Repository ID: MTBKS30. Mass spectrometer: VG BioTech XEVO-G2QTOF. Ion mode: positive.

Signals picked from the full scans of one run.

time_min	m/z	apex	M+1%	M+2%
13.70	100.931	1.3e2	-	-
13.71	145.924	1.8e2	-	-
13.71	172.956	1.4e2	-	-
13.72	96.958	1.4e2	-	-
13.72	131.929	1.3e2	-	-
13.72	172.976	1.2e2	-	-
13.72	183.987	1.4e2	-	-
13.72	89.940	1.2e2	-	-
13.72	139.987	1.1e2	-	-
13.73	142.952	1.2e2	-	-
13.73	154.969	1.8e2	-	-
13.74	187.960	2.1e2	-	-
13.74	161.971	1.9e2	-	-
13.74	154.991	1.5e2	-	-
13.74	163.965	1.4e2	-	-
13.75	156.968	1.9e2	-	-
13.75	160.970	1.2e2	-	-
13.82	114.966	1.5e2	-	-
13.82	186.981	1.1e2	-	-
13.82	154.988	1.2e2	-	-
13.83	145.931	2.2e2	-	-
13.83	136.953	3.9e2	-	-
13.83	117.937	2.2e2	-	-
13.84	182.965	2.3e2	-	-
13.85	107.951	2.7e2	-	-
13.85	145.953	1.7e2	-	-
13.86	182.960	2.7e2	-	-
13.86	154.967	2.0e2	-	-
13.86	187.964	2.0e2	-	-
13.86	96.961	1.8e2	-	-
13.86	147.928	1.5e2	-	-
13.87	287.888	1.6e2	-	-
13.87	235.871	1.4e2	-	-
13.88	184.984	3.3e2	-	-
13.88	156.960	1.2e2	-	-
13.89	163.936	2.2e2	-	-
13.89	100.931	1.6e2	-	-
13.89	131.971	1.2e2	-	-
13.89	161.972	1.1e2	-	-
13.89	146.936	3.2e2	-	-
13.90	171.992	1.5e2	-	-
13.93	172.982	1.3e2	-	-
13.94	202.953	1.1e2	-	-
13.95	146.933	2.8e2	-	-
13.97	263.868	1.6e2	-	-
13.97	146.939	3.8e2	-	-
13.98	276.900	1.1e2	-	-
13.98	154.990	1.4e2	-	-
13.99	303.882	1.2e2	-	-
13.99	187.957	1.2e2	-	-
14.00	154.965	1.6e2	-	-
14.00	140.993	1.3e2	-	-
14.01	143.956	2.3e2	-	-
14.01	161.965	1.7e2	-	-
14.01	139.959	1.6e2	-	-
14.01	186.984	1.2e2	-	-
14.02	171.988	1.2e2	-	-
14.02	107.952	3.1e2	-	-
14.02	111.966	1.2e2	-	-
14.04	116.946	1.3e2	-	-
14.04	184.986	3.2e2	-	-
14.04	223.061	1.4e2	-	-
14.05	182.964	1.9e2	-	-
14.05	241.884	1.6e2	-	-
14.05	164.947	2.5e2	-	-
14.08	143.959	4.2e2	-	-
14.08	161.972	1.6e2	-	-
14.08	153.127	1.4e2	-	-
14.09	154.969	1.1e2	-	-
14.09	107.952	2.2e2	-	-
14.09	172.979	1.1e2	-	-
14.10	113.967	2.9e2	-	-
14.10	169.977	1.8e2	-	-
14.11	161.966	1.2e2	-	-
14.11	276.901	1.1e2	-	-
14.12	107.949	3.2e2	-	-
14.12	187.963	2.2e2	-	-
14.12	182.964	1.5e2	-	-
14.12	235.872	1.3e2	-	-
14.13	156.966	2.0e2	-	-
14.14	145.931	3.1e2	-	-
14.14	182.960	2.1e2	-	-
14.14	146.929	1.4e2	-	-
14.15	143.956	2.6e2	-	-
14.15	142.957	1.6e2	-	-
14.15	116.947	1.5e2	-	-
14.15	142.967	1.1e2	-	-
14.16	117.934	4.1e2	-	-
14.16	131.970	1.2e2	-	-
14.16	184.983	2.5e2	-	-
14.18	142.960	3.2e2	-	-
14.18	100.930	1.3e2	-	-
14.18	171.992	1.8e2	-	-
14.18	128.971	1.2e2	-	-
14.18	154.963	1.1e2	-	-
14.20	146.935	2.1e2	-	-
14.20	97.968	3.1e2	-	-
14.20	146.938	2.0e2	-	-
14.21	258.886	2.0e2	-	-
14.25	96.960	1.9e2	-	-
14.25	133.949	1.2e2	-	-
14.25	117.934	3.9e2	-	-
14.25	145.953	1.7e2	-	-
14.26	263.858	1.5e2	-	-
14.26	117.939	1.6e2	-	-
14.26	154.966	1.3e2	-	-
14.27	186.981	1.8e2	-	-
14.27	169.976	1.1e2	-	-
14.28	142.961	3.8e2	-	-
14.28	147.931	1.2e2	-	-
14.28	136.952	2.7e2	-	-
14.31	145.953	1.3e2	-	-
14.32	145.927	4.1e2	-	-
14.32	139.962	3.7e2	-	-
14.32	182.962	2.3e2	-	-
14.32	142.957	2.1e2	-	-
14.32	96.963	1.5e2	-	-
14.32	153.954	1.3e2	-	-
14.32	153.127	1.2e2	-	-
14.32	188.959	1.2e2	-	-
14.32	96.960	1.8e2	-	-
14.32	169.975	1.1e2	-	-
14.35	128.970	2.1e2	-	-
14.35	164.941	1.1e2	-	-
14.35	140.995	1.1e2	-	-
14.35	131.962	1.3e2	-	-
14.36	258.881	1.1e2	-	-
14.39	171.992	2.0e2	-	-
14.39	161.968	1.3e2	-	-
14.39	107.951	3.1e2	-	-
14.39	145.953	1.4e2	-	-
14.40	146.934	2.7e2	-	-
14.40	154.964	1.2e2	-	-
14.40	128.974	1.2e2	-	-
14.41	164.948	1.8e2	-	-
14.42	142.957	2.0e2	-	-
14.42	145.958	1.3e2	-	-
14.44	159.960	2.9e2	-	-
14.44	89.941	1.6e2	-	-
14.44	158.007	1.4e2	-	-
14.44	258.887	1.1e2	-	-
14.45	161.971	1.5e2	-	-
14.45	142.122	1.3e2	-	-
14.46	184.986	2.0e2	-	-
14.47	154.966	1.7e2	-	-
14.48	184.982	1.8e2	-	-
14.48	186.979	1.5e2	-	-
14.48	142.956	2.0e2	-	-
14.48	117.930	2.0e2	-	-
14.49	112.956	1.1e2	-	-
14.49	161.967	1.3e2	-	-
14.49	199.987	1.1e2	-	-
14.50	156.968	2.2e2	-	-
14.54	182.957	1.8e2	-	-
14.55	128.970	1.6e2	-	-
14.56	258.883	1.5e2	-	-
14.56	149.930	1.4e2	-	-
14.56	147.930	1.1e2	-	-
14.56	187.960	1.9e2	-	-
14.57	159.964	4.0e2	-	-
14.58	171.989	1.2e2	-	-
14.58	153.127	1.2e2	-	-
14.58	128.951	4.7e2	-	-
14.58	145.929	3.5e2	-	-
14.58	223.063	1.5e2	-	-
14.59	149.930	1.1e2	-	-
14.60	164.947	1.5e2	-	-
14.60	171.997	1.2e2	-	-
14.62	145.926	2.1e2	-	-
14.62	145.932	2.1e2	-	-
14.62	241.882	1.1e2	-	-
14.63	154.966	1.5e2	-	-
14.63	184.986	2.0e2	-	-
14.63	143.954	1.6e2	-	-
14.64	96.962	2.9e2	-	-
14.64	136.953	2.1e2	-	-
14.65	143.962	1.4e2	-	-
14.65	145.952	1.3e2	-	-
14.65	171.993	2.2e2	-	-
14.65	156.969	2.1e2	-	-
14.65	161.968	1.5e2	-	-
14.65	140.995	1.2e2	-	-
14.69	182.962	2.5e2	-	-
14.70	97.966	1.6e2	-	-
14.71	145.927	3.0e2	-	-
14.71	145.956	1.6e2	-	-
14.71	153.124	1.3e2	-	-
14.72	258.880	1.3e2	-	-
14.73	142.960	2.9e2	-	-
14.73	184.985	2.7e2	-	-
14.73	156.966	1.6e2	-	-
14.74	107.951	2.8e2	-	-
14.74	184.960	1.4e2	-	-
14.75	153.128	1.4e2	-	-
14.75	149.933	1.4e2	-	-
14.75	146.934	1.9e2	-	-
14.75	147.931	1.1e2	-	-
14.75	241.885	1.1e2	-	-
14.76	117.936	2.7e2	-	-
14.76	136.954	2.2e2	-	-
14.77	143.957	3.5e2	-	-
14.78	145.934	1.7e2	-	-
14.78	171.991	2.1e2	-	-
14.78	142.124	1.3e2	-	-
14.79	147.929	1.4e2	-	-
14.80	146.938	1.4e2	-	-
14.80	199.989	1.4e2	-	-
14.80	236.947	1.3e2	-	-
14.80	97.969	2.6e2	-	-
14.81	184.957	1.2e2	-	-
14.81	187.958	1.8e2	-	-
14.81	156.970	1.6e2	-	-
14.81	100.933	1.3e2	-	-
14.82	184.990	1.9e2	-	-
14.82	142.122	1.7e2	-	-
14.82	171.988	1.3e2	-	-
14.85	186.985	1.5e2	-	-
14.85	142.959	3.4e2	-	-
14.85	96.959	2.3e2	-	-
14.86	145.953	1.5e2	-	-
14.86	142.964	1.8e2	-	-
14.87	171.994	2.1e2	-	-
14.88	182.963	1.5e2	-	-
14.88	118.944	3.8e2	-	-
14.88	156.965	2.5e2	-	-
14.88	107.952	2.0e2	-	-
14.88	154.966	1.6e2	-	-
14.89	146.935	2.6e2	-	-
14.90	258.878	1.1e2	-	-
14.93	199.988	1.4e2	-	-
14.95	153.954	1.2e2	-	-
